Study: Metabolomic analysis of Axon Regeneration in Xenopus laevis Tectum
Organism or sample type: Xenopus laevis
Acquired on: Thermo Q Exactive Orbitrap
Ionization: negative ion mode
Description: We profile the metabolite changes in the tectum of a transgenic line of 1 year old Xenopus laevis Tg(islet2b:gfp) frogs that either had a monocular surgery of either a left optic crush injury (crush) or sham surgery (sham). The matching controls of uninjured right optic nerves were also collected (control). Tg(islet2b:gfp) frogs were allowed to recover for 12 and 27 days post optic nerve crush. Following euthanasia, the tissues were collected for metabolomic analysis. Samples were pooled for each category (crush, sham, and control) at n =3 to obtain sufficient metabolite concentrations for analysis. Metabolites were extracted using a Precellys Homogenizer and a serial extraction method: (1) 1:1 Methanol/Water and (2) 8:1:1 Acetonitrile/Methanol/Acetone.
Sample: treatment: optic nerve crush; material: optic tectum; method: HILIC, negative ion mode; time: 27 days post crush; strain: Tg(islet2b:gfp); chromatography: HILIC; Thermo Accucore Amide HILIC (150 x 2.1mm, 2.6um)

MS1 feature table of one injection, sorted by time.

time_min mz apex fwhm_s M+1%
0.88 159.8686 1.1e4 3 -
0.88 218.8169 1.1e4 4 -
0.88 159.8444 1.0e4 4 -
0.88 116.9274 1.0e4 4 -
0.88 182.8961 1.0e4 5 -
0.88 220.8140 9.9e3 4 -
0.88 126.8800 9.8e3 4 -
0.88 185.8651 9.4e3 12 -
0.88 178.8147 8.8e3 4 -
0.88 178.8798 8.5e3 4 -
0.88 164.0040 8.2e3 5 -
0.88 200.1188 8.0e3 5 -
0.88 264.9346 8.0e3 5 -
0.88 384.9359 6.9e3 3 -
0.88 196.9465 6.6e3 5 -
0.88 332.9222 6.0e3 5 -
0.88 162.8348 6.0e3 3 -
0.88 159.8779 5.9e3 4 -
0.88 160.8377 5.7e3 7 -
0.88 256.8220 5.6e3 6 -
0.88 157.8622 4.9e3 5 -
0.88 119.9459 4.1e3 5 -
0.88 197.8013 3.4e3 5 -
0.88 194.9238 3.4e3 4 -
0.88 159.8593 3.1e3 5 -
0.88 125.8717 2.5e3 9 -
0.88 333.7998 2.4e3 12 -
0.88 197.7780 2.1e3 17 -
0.94 172.9405 1.4e3 10 -
0.95 87.7171 1.9e3 6 -
0.97 789.4591 2.1e3 10 -
1.01 180.8990 2.6e4 7 -
1.01 91.0024 2.6e4 7 -
1.01 128.9585 2.1e4 4 -
1.01 191.8545 1.5e4 15 -
1.01 186.0013 1.5e4 4 -
1.01 82.9529 1.2e4 8 -
1.01 104.9526 6.3e3 4 -
1.01 84.9499 4.1e3 5 -
1.01 993.4850 1.6e3 6 -
1.01 87.7155 1.4e3 8 -
1.02 113.9878 3.8e4 8 -
1.02 180.9724 2.9e4 6 -
1.02 142.8957 9.5e3 8 -
1.04 91.0008 1.2e4 12 -
1.04 88.0027 2.4e3 10 -
1.04 90.9932 2.2e3 8 -
1.04 160.9945 1.8e3 12 -
1.08 93.0067 2.3e4 8 -
1.08 91.0039 1.9e4 6 -
1.08 139.0010 1.4e4 7 -
1.08 104.9527 5.5e3 7 -
1.08 91.0051 3.5e3 6 -
1.08 94.9238 3.0e3 10 -
1.08 87.7237 2.8e3 7 -
1.08 179.8633 2.8e3 6 -
1.08 316.8747 2.7e3 13 -
1.08 90.9937 2.4e3 6 -
1.08 789.4900 2.4e3 21 -
1.08 118.0135 2.3e3 6 -
1.08 75.0075 2.1e3 13 -
1.08 316.8013 2.0e3 8 -
1.08 221.8522 1.7e3 6 -
1.09 107.9927 2.1e4 8 -
1.09 248.8871 9.5e3 7 -
1.09 92.9268 4.3e3 9 -
1.09 325.8334 2.5e3 12 -
1.09 204.7911 2.3e3 16 -
1.09 208.7861 1.7e3 10 -
1.09 212.9205 1.7e3 7 -
1.11 248.9605 4.0e4 4 -
1.11 186.0014 3.7e4 5 -
1.11 231.9315 3.2e4 5 -
1.11 221.8003 3.1e4 5 -
1.11 146.9377 2.6e4 4 -
1.11 223.7983 2.5e4 5 -
1.11 189.9310 2.5e4 5 -
1.11 316.9480 2.1e4 4 -
1.11 135.9700 2.1e4 5 -
1.11 224.8033 2.0e4 6 -
1.11 112.9825 2.0e4 4 -
1.11 226.9783 1.9e4 5 -
1.11 129.9747 1.8e4 4 -
1.11 218.8169 1.8e4 4 -
1.11 235.9260 1.7e4 6 -
1.11 126.8800 1.7e4 4 -
1.11 225.7955 1.7e4 5 -
1.11 185.8651 1.7e4 6 -
1.11 220.8140 1.7e4 6 -
1.11 164.0041 1.6e4 5 -
1.11 190.9999 1.6e4 5 -
1.11 159.8444 1.5e4 5 9
1.11 116.9274 1.5e4 4 -
1.11 142.8957 1.4e4 5 -
1.11 230.7662 1.4e4 5 -
1.11 196.9465 1.4e4 5 -
1.11 178.8148 1.4e4 4 -
1.11 182.8961 1.4e4 4 -
1.11 325.1846 1.3e4 9 -
1.11 258.9160 1.3e4 6 -
1.11 232.7636 1.3e4 5 -
1.11 169.8732 1.2e4 5 -
1.11 305.9635 1.2e4 4 -
1.11 264.9347 1.2e4 4 -
1.11 179.9021 1.1e4 5 -
1.11 384.9358 1.1e4 8 -
1.11 183.8477 1.1e4 7 -
1.11 311.1689 1.1e4 5 -
1.11 176.8166 1.1e4 4 -
1.11 203.8440 1.1e4 5 -
1.11 238.8581 1.1e4 5 -
1.11 161.8491 1.1e4 4 -
1.11 214.1346 1.0e4 4 -
1.11 234.7613 9.8e3 5 -
1.11 265.8511 9.5e3 4 -
1.11 226.8015 9.4e3 6 -
1.11 128.8770 9.4e3 5 -
1.11 186.1031 9.3e3 6 -
1.11 215.8682 8.4e3 10 -
1.11 300.0968 8.4e3 5 -
1.11 307.9610 8.4e3 5 -
1.11 265.1482 8.0e3 9 -
1.11 256.8220 7.9e3 6 -
1.11 332.9223 7.7e3 12 -
1.11 171.8703 7.6e3 5 -
1.11 185.8449 7.6e3 4 -
1.11 168.8748 7.6e3 4 -
1.11 240.8553 7.5e3 4 -
1.11 211.8305 7.4e3 5 -
1.11 314.1126 7.2e3 6 -
1.11 152.9246 7.2e3 4 -
1.11 177.8441 6.8e3 5 -
1.11 144.8927 6.7e3 5 -
1.11 118.9297 6.7e3 6 -
1.11 144.8940 6.6e3 6 -
1.11 267.9531 6.5e3 10 -
1.11 210.8836 6.4e3 7 -
1.11 256.0496 6.3e3 6 -
1.11 267.8482 6.3e3 8 -
1.11 123.9010 6.1e3 5 -
1.11 245.9474 6.0e3 9 -
1.11 241.7578 5.9e3 12 -
1.11 145.9408 5.9e3 7 -
1.11 199.7995 5.8e3 10 -
1.11 297.1532 5.8e3 5 -
1.11 217.8653 5.5e3 5 -
1.11 225.8971 5.3e3 5 -
1.11 253.7727 5.3e3 7 -
1.11 188.9326 5.2e3 10 -
1.11 173.0844 5.2e3 12 -
1.11 178.8798 5.1e3 6 -
1.11 238.9316 5.0e3 14 -
1.11 222.8111 4.9e3 8 -
1.11 261.8134 4.9e3 9 -
1.11 117.0182 4.8e3 5 -
1.11 181.8993 4.6e3 5 -
1.11 108.9345 4.5e3 10 -
1.11 243.7553 4.5e3 12 -
1.11 336.8591 4.5e3 12 -
1.11 452.9233 4.4e3 7 -
1.11 249.9422 4.4e3 6 -
1.11 219.8451 4.4e3 8 -
1.11 309.9584 4.1e3 7 -
1.11 287.0782 3.9e3 10 -
1.11 194.9238 3.9e3 10 -
1.11 400.9097 3.8e3 18 -
1.11 297.8694 3.8e3 3 -
1.11 178.9037 3.7e3 6 -
1.11 182.9963 3.7e3 10 -
1.11 171.8313 3.6e3 13 -
1.11 212.8821 3.2e3 7 -
1.11 206.7888 3.1e3 8 -
1.11 468.8970 3.1e3 17 -
1.11 182.8994 3.0e3 23 -
1.11 381.1604 2.9e3 16 -
1.11 186.8635 2.9e3 10 -
1.11 100.9038 2.9e3 8 -
1.11 187.0413 2.9e3 17 -
1.11 236.7588 2.9e3 9 -
1.11 110.9327 2.7e3 12 -
1.11 260.9164 2.7e3 9 -
1.11 150.0023 2.7e3 8 -
1.11 326.9036 2.6e3 6 -
1.11 145.9488 2.5e3 5 -
1.11 112.9966 2.5e3 12 -
1.11 87.7231 2.5e3 22 -
1.11 127.8689 2.4e3 8 -
1.11 122.9747 2.3e3 12 -
1.11 199.7982 2.2e3 10 -
1.11 306.9195 2.2e3 15 -
1.11 498.7845 2.2e3 10 -
1.11 250.1118 2.2e3 12 -
1.11 315.8045 2.2e3 7 -
1.11 335.8624 2.2e3 6 -
1.11 115.9196 2.2e3 13 -
1.11 520.9107 2.1e3 7 -
1.11 148.9516 2.1e3 8 -
1.11 344.3612 1.9e3 7 -
1.11 162.8320 1.9e3 7 -
1.11 348.8960 1.6e3 9 -
1.11 233.9303 1.6e3 10 -
1.11 188.8575 1.6e3 19 -
1.11 296.9817 1.5e3 9 -
1.11 339.8384 1.5e3 9 -
1.13 163.8461 1.3e4 4 -
1.13 328.1282 1.1e4 6 -
1.13 200.1189 9.6e3 6 -
1.13 258.8191 9.6e3 8 -
1.13 253.8269 9.6e3 6 -
1.13 159.8779 9.5e3 5 -
1.13 157.8622 9.0e3 4 -
1.13 174.8642 7.5e3 9 -
1.13 126.9040 7.1e3 6 -
1.13 144.9225 6.9e3 6 -
1.13 138.0046 6.6e3 6 -
1.13 179.8414 6.1e3 5 -
1.13 239.7603 5.8e3 7 -
1.13 326.8301 5.2e3 7 -
1.13 181.8368 4.8e3 7 -
1.13 159.8592 4.7e3 5 -
1.13 250.8843 4.6e3 12 -
1.13 221.9027 4.0e3 9 -
1.13 125.8719 3.1e3 9 -
1.13 87.7209 2.9e3 6 -
1.13 299.8663 2.9e3 13 -
1.13 332.1232 2.7e3 17 -
1.13 273.8275 2.6e3 3 -
1.13 789.4782 2.2e3 22 -
1.13 87.7242 2.2e3 9 -
1.13 122.8930 2.2e3 6 -
1.13 118.0035 1.5e3 6 -
1.15 80.9736 3.6e4 5 -
1.15 187.8624 4.9e3 5 -
1.15 87.7190 2.3e3 9 -
1.20 138.8591 2.7e4 5 -
1.20 231.9316 1.7e4 4 -
1.20 189.9310 1.2e4 4 -
1.20 115.0026 9.4e3 10 -
1.20 112.9868 7.9e3 7 -
1.20 112.9874 3.4e3 6 -
1.20 237.8613 1.7e3 12 -
1.22 180.9725 3.7e4 5 -
1.22 128.9586 2.5e4 5 -
1.22 421.2271 2.4e4 4 -
1.22 180.8990 2.4e4 4 -
1.22 248.9606 2.4e4 5 -
1.22 82.9706 2.3e4 5 -
1.22 218.8169 8.9e3 4 -
1.22 93.0067 5.3e3 8 -
1.22 102.9557 4.5e3 4 -
1.22 110.9746 3.4e3 4 -
1.22 146.8910 2.3e3 21 -
1.22 222.0802 1.7e3 4 -
1.23 191.8546 3.7e4 9 -
1.23 216.8767 2.8e4 4 -
1.23 137.0082 2.3e4 3 -
1.25 169.8344 3.1e3 6 -
1.29 185.8651 2.6e4 7 -
1.29 121.9430 3.2e3 13 -
1.32 186.8971 3.9e4 8 -
1.32 129.9748 3.1e4 7 -
1.32 159.8779 1.7e4 9 -
1.32 197.8893 1.3e4 10 -
1.32 213.9163 1.1e4 7 -
1.32 161.8750 1.1e4 7 -
1.32 214.8922 4.9e3 8 -
1.32 265.8775 4.6e3 6 -
1.32 197.8013 4.2e3 5 -
1.32 246.8948 2.6e3 15 -
1.32 215.8836 1.9e3 6 -
1.32 145.8613 1.6e3 9 -
1.36 135.0038 5.8e3 7 -
1.36 292.8966 5.5e3 8 -
1.36 103.9187 2.2e3 13 -
1.39 139.0010 1.3e4 6 -
1.44 212.8842 3.9e4 5 -
1.44 128.9585 2.6e4 4 -
1.44 138.8592 2.2e4 5 -
1.44 91.0113 2.9e3 10 -
1.44 180.8776 2.1e3 8 -
1.44 203.8554 1.8e3 20 -
1.44 245.7524 1.6e3 15 -
1.46 178.9766 1.7e4 15 -
1.46 195.9055 8.9e3 14 -
1.48 311.1690 6.7e3 12 -
1.48 265.9509 4.2e3 16 -
1.48 197.8007 3.3e3 8 -
1.48 149.9119 2.6e3 20 -
1.48 165.0185 2.0e3 20 -
1.48 87.7236 1.7e3 12 -
1.48 215.8837 1.5e3 8 -
1.50 137.0082 3.4e4 7 -
1.50 197.8023 1.1e4 7 -
1.50 325.1845 9.9e3 10 -
1.50 132.8685 7.2e3 7 -
1.50 102.9556 5.6e3 7 -
1.50 135.9699 5.1e3 6 -
1.50 452.9233 3.8e3 14 -
1.50 176.8362 3.7e3 10 -
1.50 265.1481 3.5e3 8 -
1.50 225.8271 3.4e3 8 -
1.50 211.9156 3.0e3 9 -
1.50 520.9104 2.4e3 15 -
1.50 75.0075 1.5e3 7 -
1.53 190.9279 3.9e4 6 -
1.53 164.8353 3.7e4 7 -
1.53 239.9035 3.7e4 9 -
1.53 68.9944 2.2e4 9 -
1.53 251.8459 2.1e4 9 -
1.53 159.8778 2.1e4 7 -
1.53 141.8671 1.7e4 7 -
1.53 168.8862 1.6e4 8 -
1.53 180.8990 1.6e4 4 -
1.53 213.9162 1.4e4 8 -
1.53 188.8941 1.2e4 8 -
1.53 218.8168 1.2e4 7 -
1.53 195.9055 1.2e4 5 -
1.53 143.8642 1.2e4 7 -
1.53 159.8686 1.2e4 6 -
1.53 195.8052 9.6e3 3 -
1.53 122.8930 9.3e3 7 -
1.53 176.8166 9.1e3 6 -
1.53 264.9346 8.9e3 7 -
1.53 199.8864 8.8e3 7 -
1.53 203.8439 6.8e3 9 -
1.53 384.9358 6.7e3 7 -
1.53 230.7661 6.7e3 10 -
1.53 173.0843 6.6e3 5 -
1.53 175.9805 6.6e3 5 -
1.53 170.8832 6.4e3 4 -
1.53 166.8324 5.7e3 5 -
1.53 163.8461 5.6e3 10 -
1.53 244.8969 5.2e3 8 -
1.53 138.0046 5.2e3 12 -
1.53 228.8208 5.2e3 10 -
1.53 248.9219 5.0e3 14 -
1.53 339.2001 4.7e3 9 -
1.53 170.9435 4.4e3 6 -
1.53 192.9283 4.2e3 8 -
1.53 276.8680 4.0e3 8 -
1.53 153.8991 3.8e3 5 -
1.53 209.9487 3.8e3 10 -
1.53 213.9368 3.7e3 6 -
1.53 179.8395 3.5e3 6 -
1.53 400.9095 3.3e3 8 -
1.53 163.9280 3.2e3 8 -
1.53 118.0135 3.2e3 8 -
1.53 333.9384 3.2e3 10 -
1.53 218.8810 3.2e3 7 -
1.53 789.5034 2.9e3 9 -
1.53 161.8829 2.8e3 9 -
1.53 275.9061 2.8e3 9 -
1.53 259.8777 2.8e3 7 -
1.53 253.8268 2.7e3 7 -
1.53 124.8898 2.7e3 6 -
1.53 184.9017 2.6e3 21 -
1.53 242.8874 2.6e3 9 -
1.53 111.0188 2.4e3 7 -
1.53 198.8895 2.4e3 10 -
1.53 228.9045 2.4e3 7 -
1.53 236.7587 2.3e3 9 -
1.53 88.0027 2.3e3 7 -
1.53 181.8368 2.3e3 8 -
1.53 188.8575 2.2e3 12 -
1.53 87.7229 2.2e3 8 -
1.53 217.8739 2.2e3 17 -
1.53 163.8720 1.9e3 13 -
1.53 116.0206 1.8e3 10 -
1.53 110.9326 1.7e3 10 -
1.53 125.8720 1.6e3 6 -
1.53 266.9327 1.5e3 7 -
1.53 115.9196 1.5e3 24 -
1.55 196.8109 3.9e4 9 8
1.55 114.0163 3.7e4 7 -
1.55 185.8651 3.6e4 7 -
1.55 421.2270 3.6e4 9 23
1.55 138.8592 3.3e4 5 -
1.55 249.8488 3.3e4 9 -
1.55 224.9085 3.2e4 7 -
1.55 215.8800 3.2e4 7 -
1.55 82.9706 3.1e4 14 -
1.55 248.9605 2.8e4 7 -
1.55 157.8716 2.8e4 9 -
1.55 213.8828 2.5e4 7 19
1.55 209.8334 2.5e4 7 -
1.55 207.9182 2.4e4 7 -
1.55 186.0014 2.4e4 7 -
1.55 139.0010 2.2e4 7 -
1.55 124.9829 1.9e4 7 -
1.55 119.9459 1.8e4 7 -
1.55 259.8163 1.7e4 7 -
1.55 157.8703 1.6e4 7 -
1.55 316.9481 1.5e4 7 -
1.55 148.0065 1.5e4 7 -
1.55 277.1307 1.3e4 7 -
1.55 162.9391 1.2e4 7 -
1.55 231.9315 1.2e4 6 -
1.55 247.8924 1.1e4 7 -
1.55 220.8139 1.1e4 8 -
1.55 305.9634 1.0e4 7 -
